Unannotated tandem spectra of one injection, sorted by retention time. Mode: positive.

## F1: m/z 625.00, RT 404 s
207.066: 154
220.973: 132
242.955: 128
325.033: 183
401.095: 243
407.111: 922
408.115: 153
447.293: 999
448.296: 217
523.335: 343

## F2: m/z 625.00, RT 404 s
149.024: 103
207.066: 150
265.108: 108
325.033: 131
401.095: 163
407.111: 717
408.115: 114
447.293: 999
448.296: 214
523.335: 351

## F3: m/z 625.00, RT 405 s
149.024: 96
207.066: 143
265.108: 116
287.174: 132
331.236: 105
401.094: 101
407.112: 531
447.293: 999
448.296: 222
523.335: 234

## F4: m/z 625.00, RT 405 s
114.092: 88
149.023: 85
207.066: 142
265.108: 108
287.173: 327
331.236: 127
407.111: 371
447.293: 999
448.297: 213
523.335: 94

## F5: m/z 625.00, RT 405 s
84.960: 214
91.054: 105
114.092: 104
207.066: 149
265.107: 117
287.174: 533
331.237: 111
407.112: 241
447.294: 999
448.298: 209

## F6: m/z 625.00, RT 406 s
149.024: 157
207.066: 189
265.108: 252
287.174: 666
288.177: 110
353.229: 178
407.112: 209
447.293: 999
448.296: 219
511.158: 315

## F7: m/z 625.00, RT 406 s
149.024: 258
207.066: 232
265.108: 461
287.174: 363
353.229: 244
407.112: 107
447.293: 556
448.296: 117
511.158: 999
512.161: 255

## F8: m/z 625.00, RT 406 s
149.024: 221
207.066: 157
265.107: 401
266.111: 61
287.173: 79
353.230: 111
447.293: 163
511.158: 999
512.161: 258
513.165: 49

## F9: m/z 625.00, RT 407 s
149.024: 240
207.066: 164
265.108: 450
266.111: 66
353.231: 54
447.293: 85
511.159: 999
511.386: 40
512.162: 293
513.164: 55

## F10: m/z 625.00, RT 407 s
149.024: 267
207.066: 182
265.108: 479
266.111: 75
287.090: 43
447.293: 52
511.157: 999
512.162: 222
513.164: 40
527.132: 43

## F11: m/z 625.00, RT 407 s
149.024: 231
207.066: 158
265.108: 399
266.111: 65
287.090: 38
447.293: 32
511.158: 999
512.162: 240
513.163: 33
527.132: 39

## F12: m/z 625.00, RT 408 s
149.024: 193
207.066: 133
265.108: 332
266.111: 53
269.093: 37
287.090: 31
511.158: 999
512.162: 225
513.166: 43
597.337: 36

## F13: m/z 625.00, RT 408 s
149.024: 164
207.066: 120
265.108: 291
266.111: 44
269.093: 51
511.158: 999
512.162: 260
513.166: 37
560.251: 37
597.336: 50

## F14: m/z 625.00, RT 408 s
149.024: 158
207.066: 142
265.108: 281
266.111: 42
269.093: 60
511.158: 999
512.161: 208
513.166: 38
560.251: 44
597.336: 61

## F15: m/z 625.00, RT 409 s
149.024: 201
207.066: 205
265.108: 313
266.111: 46
269.093: 56
453.116: 50
511.158: 999
512.161: 230
513.168: 50
597.336: 49

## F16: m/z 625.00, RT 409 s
149.023: 226
207.065: 256
265.107: 339
266.111: 52
287.089: 36
305.100: 42
453.115: 64
511.158: 999
512.161: 216
513.165: 34

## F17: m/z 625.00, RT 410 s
149.024: 236
207.066: 268
265.108: 353
266.111: 51
287.090: 37
305.100: 46
453.116: 66
511.157: 999
512.161: 244
513.163: 39

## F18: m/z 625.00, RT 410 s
149.024: 194
207.066: 225
265.107: 283
266.111: 41
287.090: 31
305.100: 39
453.115: 55
511.158: 999
512.163: 237
513.164: 32

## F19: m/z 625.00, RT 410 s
149.024: 192
207.066: 228
265.108: 287
266.111: 41
287.090: 33
305.100: 40
453.116: 57
511.158: 999
512.162: 240
513.166: 36

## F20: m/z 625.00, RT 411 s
149.024: 158
207.066: 188
265.108: 226
266.111: 33
287.090: 25
305.101: 34
453.116: 48
511.158: 999
512.161: 227
513.163: 39

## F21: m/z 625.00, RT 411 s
149.024: 232
207.066: 303
265.108: 321
266.111: 46
287.090: 40
305.100: 54
453.115: 83
511.158: 999
512.161: 279
513.164: 53

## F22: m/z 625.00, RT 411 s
149.024: 269
207.066: 350
265.108: 318
266.111: 47
274.274: 62
305.100: 56
453.116: 142
511.158: 999
512.161: 279
513.164: 55

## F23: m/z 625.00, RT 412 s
149.024: 413
189.055: 82
207.066: 423
265.108: 352
274.275: 150
297.040: 115
355.082: 93
453.116: 323
511.158: 999
512.161: 287

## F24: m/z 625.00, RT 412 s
149.024: 669
189.055: 175
207.066: 553
265.108: 418
274.275: 267
297.040: 276
355.082: 230
453.116: 660
511.159: 999
512.161: 293

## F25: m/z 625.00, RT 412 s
149.024: 906
189.055: 285
207.066: 670
265.108: 441
274.275: 359
297.040: 483
355.082: 392
453.116: 999
511.159: 949
512.162: 265

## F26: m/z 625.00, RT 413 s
149.024: 899
189.055: 281
207.066: 558
265.108: 306
274.275: 280
297.040: 508
355.082: 406
413.124: 257
453.116: 999
511.158: 578

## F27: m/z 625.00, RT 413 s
149.024: 750
189.055: 226
207.066: 421
265.108: 189
297.040: 416
355.082: 340
413.124: 222
453.116: 999
454.118: 181
511.158: 270

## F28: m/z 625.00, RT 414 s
149.024: 606
189.055: 192
207.066: 363
265.108: 142
297.040: 369
355.082: 301
413.124: 196
453.116: 999
454.118: 171
511.158: 161

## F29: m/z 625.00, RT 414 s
149.024: 781
189.055: 223
207.066: 495
297.040: 427
327.142: 220
355.082: 372
413.124: 251
453.117: 999
454.120: 254
511.158: 273

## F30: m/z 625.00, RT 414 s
149.024: 792
207.066: 562
265.108: 250
297.040: 381
327.142: 495
355.082: 325
413.124: 221
453.116: 999
454.119: 221
511.158: 543

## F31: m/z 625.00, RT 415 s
149.024: 731
207.066: 580
265.108: 287
297.040: 294
327.142: 999
355.082: 264
453.116: 841
454.120: 187
511.158: 805
512.162: 201

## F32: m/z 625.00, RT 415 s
149.024: 592
207.066: 433
265.108: 213
297.040: 244
327.142: 999
328.145: 190
355.082: 202
453.116: 675
454.119: 152
511.158: 544

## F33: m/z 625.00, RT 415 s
149.024: 609
207.066: 383
265.108: 175
297.040: 276
327.143: 999
328.145: 202
355.082: 237
453.116: 759
454.119: 171
511.158: 328

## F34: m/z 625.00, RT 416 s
149.024: 667
207.066: 379
297.040: 311
327.142: 999
328.145: 186
355.082: 275
413.123: 180
453.116: 885
454.119: 205
511.158: 183

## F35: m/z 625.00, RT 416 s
149.024: 688
189.055: 175
207.066: 385
297.040: 325
327.142: 976
328.145: 166
355.081: 287
413.124: 183
453.116: 999
454.119: 231

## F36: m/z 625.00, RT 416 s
149.024: 648
189.055: 156
207.065: 368
265.108: 140
297.040: 292
327.142: 792
355.082: 260
413.124: 174
453.116: 999
454.119: 227

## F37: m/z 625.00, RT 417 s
149.024: 644
189.055: 151
207.066: 370
265.108: 139
297.040: 284
327.142: 439
355.082: 261
413.124: 176
453.116: 999
454.119: 221

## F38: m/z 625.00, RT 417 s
149.024: 688
189.055: 146
207.066: 386
265.107: 140
297.040: 284
327.142: 171
355.081: 255
413.124: 179
453.116: 999
454.119: 222

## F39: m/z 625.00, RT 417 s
121.029: 118
149.024: 661
189.055: 138
207.066: 360
265.108: 140
297.040: 278
355.082: 243
413.124: 165
453.116: 999
454.119: 218

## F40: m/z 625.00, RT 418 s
149.024: 682
189.055: 141
207.066: 419
265.107: 158
297.040: 272
355.082: 255
413.123: 173
425.158: 134
453.116: 999
454.119: 215

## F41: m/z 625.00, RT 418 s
149.024: 779
207.066: 500
225.197: 283
265.108: 230
297.040: 291
355.081: 266
413.124: 204
425.158: 245
453.116: 999
454.119: 207

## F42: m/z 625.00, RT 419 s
84.081: 469
100.112: 468
143.118: 326
149.024: 952
207.065: 706
225.197: 980
265.108: 403
339.158: 353
425.158: 442
453.116: 999

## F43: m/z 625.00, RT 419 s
84.081: 440
100.112: 494
143.118: 356
149.024: 515
207.066: 530
225.197: 999
265.109: 376
339.156: 392
453.116: 420
569.223: 328

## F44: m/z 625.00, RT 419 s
84.081: 370
100.112: 492
143.118: 353
149.024: 469
207.066: 592
225.197: 999
265.109: 433
339.156: 397
373.199: 410
569.222: 382

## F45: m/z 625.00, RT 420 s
100.113: 569
149.024: 759
207.066: 997
225.197: 999
265.108: 899
279.094: 386
339.157: 440
373.199: 680
413.124: 514
569.223: 703

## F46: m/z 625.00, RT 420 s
149.024: 703
201.047: 347
207.066: 999
225.197: 409
229.047: 332
265.108: 844
279.094: 336
373.199: 490
413.124: 687
569.222: 545

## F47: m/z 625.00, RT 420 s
84.960: 318
149.024: 727
207.066: 999
229.048: 326
265.108: 794
355.081: 367
373.198: 331
413.124: 850
491.265: 345
569.223: 480

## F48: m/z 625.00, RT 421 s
149.024: 669
201.047: 329
207.065: 999
265.108: 827
279.095: 353
355.082: 313
413.124: 794
425.161: 309
569.224: 340
587.176: 305

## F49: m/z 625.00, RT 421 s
84.960: 361
149.024: 676
201.047: 359
207.066: 999
265.108: 720
279.094: 362
413.124: 601
425.160: 347
491.263: 378
579.368: 277

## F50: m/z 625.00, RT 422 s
116.071: 698
149.024: 595
207.066: 894
265.108: 597
270.243: 999
279.094: 450
330.264: 523
413.123: 411
429.188: 438
491.264: 390

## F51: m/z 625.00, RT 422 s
116.071: 693
149.023: 237
207.066: 353
265.108: 201
270.243: 999
271.246: 163
279.095: 140
330.264: 520
413.124: 201
429.189: 265

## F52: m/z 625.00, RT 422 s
116.071: 634
149.024: 143
207.066: 220
240.232: 219
265.108: 125
270.243: 999
271.246: 159
330.265: 539
413.124: 136
429.189: 202

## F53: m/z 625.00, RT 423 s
116.071: 298
207.066: 96
240.233: 999
241.236: 177
270.243: 446
271.246: 79
330.264: 223
423.289: 97
429.189: 104
445.270: 156

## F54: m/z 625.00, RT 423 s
116.071: 161
206.046: 205
240.233: 999
241.235: 124
270.243: 241
330.265: 128
423.289: 472
424.292: 103
445.270: 559
446.274: 130

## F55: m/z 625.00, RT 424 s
183.175: 34
206.046: 96
240.233: 999
241.236: 183
307.272: 35
423.289: 337
424.292: 81
425.290: 26
445.271: 273
446.274: 61

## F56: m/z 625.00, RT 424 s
183.175: 20
206.046: 47
240.233: 999
241.236: 165
242.239: 14
307.273: 17
423.289: 178
424.294: 37
445.271: 126
446.274: 28

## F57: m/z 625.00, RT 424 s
183.175: 15
206.046: 35
240.233: 999
241.236: 166
242.239: 12
423.289: 226
424.292: 47
425.292: 15
445.271: 90
446.274: 20

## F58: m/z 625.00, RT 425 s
183.175: 13
206.046: 29
240.233: 999
241.236: 157
242.239: 12
423.289: 236
424.292: 44
425.289: 13
445.271: 79
446.274: 17

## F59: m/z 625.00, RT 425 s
206.046: 26
240.233: 999
241.236: 160
242.239: 12
423.289: 195
424.292: 36
425.290: 11
445.270: 72
446.273: 15
581.340: 32

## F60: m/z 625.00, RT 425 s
206.046: 24
240.233: 999
241.236: 160
423.288: 77
424.291: 17
445.270: 66
453.332: 20
499.338: 21
581.340: 130
582.344: 39

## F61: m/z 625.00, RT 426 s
240.233: 999
241.237: 153
336.253: 26
354.264: 30
423.288: 55
445.270: 55
453.332: 46
499.337: 49
581.341: 277
582.345: 80

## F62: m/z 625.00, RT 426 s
240.233: 677
241.236: 116
336.254: 84
354.264: 97
423.288: 78
445.270: 90
453.332: 150
499.338: 165
581.341: 999
582.344: 312

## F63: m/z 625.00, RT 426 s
240.233: 426
241.236: 70
336.253: 78
354.264: 89
453.332: 149
499.338: 163
509.142: 75
581.340: 999
582.344: 290
597.310: 76

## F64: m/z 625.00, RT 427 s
207.066: 129
240.233: 424
265.108: 133
429.189: 122
453.333: 160
499.337: 155
509.143: 115
581.341: 999
582.344: 306
583.272: 123

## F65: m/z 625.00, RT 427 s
149.023: 329
207.066: 362
222.128: 325
240.232: 642
265.108: 396
339.156: 318
429.188: 416
581.340: 999
582.343: 300
583.271: 342

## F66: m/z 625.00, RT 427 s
149.023: 810
207.065: 914
222.128: 646
240.233: 999
265.108: 912
339.157: 764
429.189: 840
511.158: 634
581.340: 777
583.273: 571

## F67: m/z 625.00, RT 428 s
149.024: 846
207.066: 999
222.128: 472
240.233: 744
265.108: 970
339.156: 613
429.190: 649
451.101: 491
509.142: 493
511.158: 716

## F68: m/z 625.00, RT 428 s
149.023: 835
207.066: 999
240.232: 610
265.108: 939
311.148: 373
451.100: 417
509.142: 538
511.157: 626
532.286: 374
560.247: 363

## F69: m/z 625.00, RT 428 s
149.023: 786
207.066: 999
240.233: 557
265.107: 965
311.148: 522
395.168: 447
509.142: 593
511.158: 554
532.285: 495
535.288: 447

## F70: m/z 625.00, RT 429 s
84.960: 451
149.024: 761
201.048: 470
207.066: 964
240.233: 544
265.107: 999
279.094: 473
311.148: 552
395.168: 759
583.273: 524

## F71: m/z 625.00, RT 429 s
149.024: 624
201.047: 503
207.065: 884
240.232: 480
265.107: 962
279.094: 492
311.147: 465
395.168: 999
569.201: 527
583.274: 463

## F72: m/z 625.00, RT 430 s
149.024: 572
201.047: 485
207.065: 819
265.108: 934
279.094: 488
395.168: 999
411.171: 510
468.293: 585
569.200: 618
610.320: 459

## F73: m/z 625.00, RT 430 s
149.024: 659
201.047: 576
207.065: 787
265.107: 999
279.094: 611
395.168: 734
411.168: 582
468.293: 668
519.184: 489
569.201: 582

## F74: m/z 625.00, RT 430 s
149.024: 653
201.047: 595
207.066: 960
265.108: 999
279.094: 617
296.332: 566
395.167: 637
411.165: 688
468.293: 595
519.185: 732

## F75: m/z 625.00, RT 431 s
84.960: 233
149.024: 308
201.047: 262
207.066: 438
240.233: 399
265.107: 395
279.094: 261
296.331: 999
411.165: 284
519.185: 310

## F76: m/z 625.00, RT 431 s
149.024: 166
207.066: 226
240.233: 337
265.108: 190
279.094: 134
296.332: 999
297.335: 216
313.358: 260
353.155: 136
519.185: 173

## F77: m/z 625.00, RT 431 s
72.081: 119
149.024: 126
207.066: 205
240.233: 365
265.107: 156
296.332: 999
297.335: 214
313.358: 277
519.185: 145
553.132: 127

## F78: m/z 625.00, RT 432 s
149.023: 139
207.066: 214
214.253: 332
240.232: 343
265.108: 140
296.331: 999
297.335: 209
313.358: 260
519.185: 177
539.212: 174

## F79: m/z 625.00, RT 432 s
149.024: 186
207.066: 252
214.254: 882
240.233: 287
296.332: 999
297.335: 210
313.358: 260
331.153: 212
519.185: 238
539.213: 267

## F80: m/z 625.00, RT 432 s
149.023: 137
207.066: 189
214.253: 999
215.257: 165
296.332: 566
313.358: 136
331.154: 155
513.267: 239
519.185: 185
539.211: 232

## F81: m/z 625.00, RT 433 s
149.023: 126
207.066: 185
214.253: 999
215.256: 147
296.332: 380
511.157: 151
513.267: 479
514.271: 127
519.184: 172
539.211: 211

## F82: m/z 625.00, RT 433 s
149.024: 187
207.066: 238
214.253: 999
296.331: 331
511.158: 248
513.267: 922
514.269: 231
519.185: 223
539.211: 232
539.329: 264

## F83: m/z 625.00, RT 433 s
149.024: 202
207.066: 250
214.254: 681
279.134: 312
296.332: 259
511.159: 260
513.267: 999
514.271: 256
519.186: 275
539.330: 315

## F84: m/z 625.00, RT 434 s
207.066: 352
214.254: 497
279.134: 629
299.184: 419
423.362: 346
441.373: 434
513.267: 999
519.185: 362
539.329: 341
607.313: 408

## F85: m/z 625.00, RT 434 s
207.066: 382
279.133: 666
299.183: 747
423.362: 807
441.373: 999
491.240: 391
513.267: 621
519.185: 355
599.394: 477
607.313: 462

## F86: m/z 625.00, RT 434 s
172.170: 268
265.108: 267
279.133: 394
299.183: 728
423.362: 801
441.373: 999
442.376: 301
491.239: 334
599.393: 494
609.157: 295

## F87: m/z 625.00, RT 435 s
172.170: 443
265.108: 290
279.134: 290
299.183: 746
331.187: 376
423.362: 795
441.373: 999
491.240: 336
599.393: 453
609.159: 401

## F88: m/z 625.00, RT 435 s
172.170: 789
207.066: 441
265.108: 507
299.183: 845
331.188: 830
423.362: 830
441.372: 999
491.239: 425
599.394: 470
609.158: 646

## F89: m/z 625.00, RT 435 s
172.170: 682
207.066: 551
254.191: 495
265.108: 599
299.183: 537
331.188: 999
441.373: 583
569.200: 605
569.259: 837
609.159: 605

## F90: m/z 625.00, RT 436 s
149.023: 289
172.170: 286
207.066: 406
236.144: 294
265.108: 350
331.188: 502
511.158: 542
569.198: 402
569.257: 999
609.157: 289

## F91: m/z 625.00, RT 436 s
149.024: 260
207.066: 330
228.269: 249
236.144: 253
265.108: 323
431.261: 280
511.159: 624
569.198: 285
569.256: 999
570.261: 265

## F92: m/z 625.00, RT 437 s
149.024: 281
207.066: 364
228.269: 258
242.285: 407
265.109: 304
279.134: 262
431.261: 383
511.158: 768
569.256: 999
581.340: 259

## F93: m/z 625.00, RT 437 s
149.024: 319
207.066: 420
242.285: 663
265.109: 400
279.135: 778
431.261: 505
511.158: 999
569.200: 297
569.256: 746
581.340: 907

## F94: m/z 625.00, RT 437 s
207.066: 265
242.285: 385
265.109: 253
279.134: 758
349.155: 232
431.261: 394
511.157: 598
569.256: 268
581.341: 999
582.343: 299

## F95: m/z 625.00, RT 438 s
207.066: 259
279.134: 735
431.261: 439
495.127: 286
505.335: 296
511.158: 510
543.146: 258
569.206: 315
581.341: 999
582.343: 299

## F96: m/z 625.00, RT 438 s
207.066: 375
265.110: 385
279.134: 857
431.262: 750
495.127: 400
505.335: 589
511.159: 638
543.146: 416
569.205: 576
581.341: 999

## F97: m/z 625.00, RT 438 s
207.066: 420
265.109: 452
279.135: 642
431.261: 999
505.334: 893
511.158: 647
525.197: 377
543.146: 556
569.203: 843
581.340: 596

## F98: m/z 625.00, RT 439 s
207.066: 369
265.109: 386
279.094: 280
279.134: 336
431.261: 999
505.335: 955
511.158: 407
525.196: 306
543.146: 512
569.204: 935

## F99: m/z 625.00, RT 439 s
207.066: 267
262.178: 338
265.109: 355
357.170: 324
431.262: 917
505.335: 999
506.338: 244
511.159: 262
543.146: 394
569.206: 889

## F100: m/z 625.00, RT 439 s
207.066: 260
262.178: 404
265.109: 324
357.169: 311
431.262: 789
505.334: 999
506.338: 238
543.145: 337
569.206: 952
570.209: 275

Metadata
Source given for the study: cover crops
Setting: hydroponic
Material: root exudate
Method: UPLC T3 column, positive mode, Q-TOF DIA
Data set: CoverCrop RootExudates LCMS/MS DIA
